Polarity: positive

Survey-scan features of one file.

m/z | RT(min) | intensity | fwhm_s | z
667.685 | 15.58 | 4.2e1 | 4 | -
630.585 | 15.59 | 1.9e2 | 4 | -
672.636 | 15.59 | 1.3e2 | 20 | -
684.616 | 15.59 | 1.2e2 | 6 | -
354.304 | 15.59 | 6.2e1 | 7 | -
384.358 | 15.59 | 6.1e1 | 6 | -
718.722 | 15.59 | 4.9e1 | 5 | -
683.628 | 15.59 | 4.3e1 | 4 | -
450.410 | 15.60 | 1.7e2 | 21 | -
453.418 | 15.60 | 1.5e2 | 31 | -
670.607 | 15.60 | 1.3e2 | 8 | -
439.403 | 15.60 | 1.1e2 | 16 | -
401.295 | 15.60 | 9.0e1 | 5 | -
584.614 | 15.60 | 8.9e1 | 10 | -
397.350 | 15.60 | 7.6e1 | 10 | -
657.612 | 15.60 | 7.6e1 | 4 | -
457.457 | 15.60 | 6.4e1 | 12 | -
726.643 | 15.60 | 6.3e1 | 5 | -
714.672 | 15.60 | 6.1e1 | 7 | -
430.440 | 15.60 | 4.5e1 | 8 | -
375.273 | 15.60 | 4.3e1 | 3 | -
621.613 | 15.61 | 1.4e2 | 23 | -
445.337 | 15.61 | 1.3e2 | 3 | -
569.589 | 15.61 | 9.2e1 | 3 | -
643.585 | 15.61 | 8.4e1 | 13 | -
706.706 | 15.61 | 5.6e1 | 5 | -
650.656 | 15.62 | 1.8e2 | 4 | -
571.490 | 15.62 | 1.5e2 | 20 | -
475.406 | 15.62 | 1.4e2 | 33 | -
676.668 | 15.62 | 1.3e2 | 11 | -
635.622 | 15.62 | 1.3e2 | 5 | -
436.392 | 15.62 | 1.2e2 | 4 | -
540.448 | 15.62 | 1.1e2 | 4 | -
514.535 | 15.62 | 1.1e2 | 19 | -
515.441 | 15.62 | 1.1e2 | 7 | -
394.347 | 15.62 | 9.4e1 | 51 | -
685.617 | 15.62 | 8.0e1 | 5 | -
458.469 | 15.62 | 7.1e1 | 6 | -
444.357 | 15.62 | 7.0e1 | 5 | -
393.320 | 15.62 | 5.6e1 | 9 | -
